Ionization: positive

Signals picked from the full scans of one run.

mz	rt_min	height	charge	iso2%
104.355	0.85	1.9e2	-	-
148.060	0.85	4.6e2	1	-
252.972	0.85	4.1e2	-	-
219.026	0.86	2.8e2	-	-
138.055	0.89	4.1e2	-	-
383.075	0.91	9.0e2	-	-
263.013	0.91	7.8e2	-	-
499.955	0.91	5.7e2	1	33
517.964	0.91	1.9e2	-	-
513.963	0.92	3.1e3	1	36
988.974	0.92	4.8e2	1	60
856.088	0.92	2.2e2	-	-
396.048	0.93	2.4e3	-	-
476.008	0.93	1.8e3	1	25
398.051	0.93	6.1e2	-	-
346.047	0.93	2.0e2	-	-
397.057	0.94	5.2e2	-	-
783.099	0.94	4.6e2	-	-
462.008	0.94	1.8e2	-	-
308.087	0.95	1.2e3	1	9
277.030	0.95	4.3e2	-	-
951.019	0.95	2.7e2	-	-
118.086	0.96	2.9e2	-	-
460.203	0.96	2.0e2	-	-
935.032	0.97	3.3e2	1	76
954.976	0.97	2.4e2	-	-
584.126	0.97	4.6e2	-	-
570.111	0.97	4.3e2	-	-
745.143	0.97	3.5e2	-	-
555.132	0.97	3.0e2	-	-
571.101	0.97	3.0e2	1	27
504.169	0.97	2.5e2	-	-
645.165	0.97	2.1e2	1	-
358.094	0.98	2.1e3	1	16
196.042	0.98	1.5e3	1	14
585.111	0.98	9.9e2	1	22
116.067	0.98	7.1e2	1	-
553.118	0.98	5.2e2	1	-
802.142	0.98	4.2e2	1	46
913.063	0.98	3.3e2	1	43
612.167	0.98	3.0e2	1	-
833.099	0.98	2.8e2	-	-
505.158	0.98	2.7e2	1	-
438.055	0.98	2.6e2	1	19
818.123	0.98	2.5e2	-	-
834.098	0.98	2.4e2	1	-
473.160	0.98	2.2e2	1	-
969.983	0.98	2.2e2	-	-
568.174	0.98	2.1e2	-	-
614.124	0.98	2.1e2	-	-
557.117	0.98	2.1e2	-	-
344.083	0.98	1.8e2	-	-
490.169	0.99	3.3e2	-	-
146.063	0.99	2.7e2	-	-
833.108	0.99	2.4e2	-	-
931.030	0.99	1.9e2	1	68
244.092	0.99	1.9e2	-	-
968.985	1.00	6.4e2	1	77
972.987	1.00	2.3e2	1	40
836.095	1.01	5.9e2	1	59
493.976	1.03	3.1e2	-	-
231.974	1.16	2.9e2	-	-
324.968	1.17	6.5e2	1	45
396.991	1.17	2.4e2	-	-
236.954	1.19	1.8e2	1	45
141.959	1.27	2.0e2	1	-
704.020	1.30	1.8e2	-	-
118.085	1.31	4.8e2	1	-
479.958	1.31	4.5e2	-	-
130.085	1.31	4.5e2	-	-
718.030	1.31	2.7e2	-	-
481.954	1.31	2.6e2	1	-
348.068	1.31	2.3e2	-	-
344.083	1.31	1.8e2	-	-
150.058	1.41	2.5e2	-	-
308.079	1.44	2.5e3	-	-
310.085	1.44	3.8e2	1	-
309.092	1.45	7.1e2	-	-
179.048	1.45	3.1e2	1	-
482.106	1.48	1.9e2	1	-
289.979	1.49	3.3e2	-	-
440.979	1.50	9.7e2	1	40
437.972	1.50	2.6e2	-	-
393.984	1.50	2.4e2	1	-
438.979	1.50	1.9e2	-	-
129.019	1.51	2.2e2	-	-
686.003	1.52	1.2e3	1	59
443.990	1.52	2.3e2	-	-
690.000	1.52	2.1e2	-	-
682.994	1.54	3.4e2	1	36
689.007	1.55	2.2e2	-	-
196.041	1.56	1.5e3	1	15
931.027	1.56	7.7e2	1	73
396.052	1.56	5.1e2	1	21
146.063	1.56	3.8e2	-	-
851.070	1.56	2.7e2	1	62
476.009	1.56	2.5e2	-	-
795.150	1.56	2.4e2	1	30
358.094	1.57	1.5e3	1	17
928.019	1.57	2.7e2	1	52
935.023	1.57	1.9e2	-	-
493.972	1.59	1.5e3	1	58
491.975	1.59	4.3e2	1	-
414.017	1.59	2.8e2	1	-
497.968	1.59	2.4e2	1	-
639.032	1.60	1.9e2	1	58
968.984	1.61	3.7e2	1	73
411.009	1.61	3.1e2	1	-
732.051	1.61	2.0e2	-	-
256.974	1.67	3.5e2	-	-
213.963	1.68	5.0e2	1	46
256.977	1.68	3.4e2	-	-
254.989	1.68	4.9e2	1	-
277.031	1.68	1.8e2	-	-
143.959	1.74	3.7e2	-	-
332.131	1.78	6.2e2	1	-
182.080	1.84	3.0e2	1	-
307.077	1.84	2.9e2	2	-
292.979	1.84	2.5e2	-	-
289.971	1.84	2.3e2	-	-
215.978	1.85	7.3e2	-	-
217.970	1.85	4.1e2	-	-
171.990	1.85	3.9e2	1	48
407.997	1.85	2.3e2	1	-
101.022	1.86	3.4e2	-	-
268.102	1.93	2.1e2	-	-
121.064	1.94	3.9e2	1	-
507.989	1.96	5.0e2	1	53
210.061	1.96	2.0e2	-	-
132.098	1.99	7.6e2	-	-
184.985	2.08	2.3e2	-	-
180.086	2.12	2.2e2	1	-
243.932	2.15	6.1e2	1	67
112.015	2.15	3.6e2	-	-
145.956	2.15	2.8e2	-	-
142.000	2.16	1.1e3	1	14
338.927	2.16	7.4e2	1	54
384.933	2.16	5.4e2	1	49
382.932	2.16	1.9e2	-	-
381.927	2.17	2.7e2	-	-
124.982	2.17	1.8e2	-	-
538.126	2.26	7.3e2	1	16
247.987	2.31	2.0e2	-	-
146.062	2.32	5.3e2	-	-
226.069	2.34	3.1e2	-	-
210.074	2.35	2.1e2	-	-
166.077	2.49	1.2e3	-	-
120.076	2.49	8.7e2	-	-
167.089	2.49	3.2e2	-	-
121.083	2.49	1.8e2	-	-
240.049	2.50	2.2e2	1	-
520.981	2.51	6.1e2	1	54
223.053	2.51	4.4e2	1	-
385.104	2.52	7.4e2	1	-
517.975	2.52	2.3e2	-	-
384.113	2.58	2.8e2	-	-
220.115	2.64	5.6e2	1	-
289.068	2.67	7.0e2	1	-
271.060	2.67	2.0e2	1	-
536.021	2.79	1.1e3	1	54
238.091	2.79	7.1e2	1	13
400.142	2.79	6.5e2	1	13
188.108	2.79	5.3e2	1	6
220.081	2.79	3.9e2	1	14
534.022	2.79	2.9e2	1	-
456.065	2.79	2.7e2	-	-
453.055	2.79	2.2e2	1	-
296.007	2.79	2.1e2	-	-
294.012	2.80	3.0e2	-	-
192.136	2.80	1.0e3	-	-
193.143	2.80	2.0e2	-	-
319.134	2.86	2.3e2	-	-
335.108	2.86	2.2e2	-	-
437.020	2.92	5.5e2	-	-
287.999	2.92	4.5e2	1	51
246.973	2.92	3.8e2	1	43
115.964	2.99	3.6e2	-	-
485.117	3.00	1.1e3	1	19
477.977	3.04	1.3e3	1	58
342.101	3.04	2.1e2	-	-
481.973	3.04	1.8e2	-	-
180.050	3.05	2.2e2	-	-
324.092	3.05	2.0e2	-	-
162.041	3.05	2.0e2	-	-
802.128	3.07	1.9e2	1	-
205.093	3.14	1.0e3	-	-
189.070	3.15	3.3e2	1	-
206.100	3.15	2.1e2	-	-
413.138	3.15	1.9e2	-	-
100.507	3.25	3.1e2	-	-
117.960	3.26	1.8e2	-	-
550.036	3.28	1.3e3	1	52
234.098	3.28	3.8e2	-	-
554.032	3.28	1.9e2	1	-
1043.153	3.29	7.0e2	1	78
548.036	3.29	4.0e2	1	-
308.028	3.29	3.5e2	1	47
470.080	3.29	3.0e2	-	-
798.133	3.29	2.0e2	-	-
414.146	3.30	4.5e3	-	-
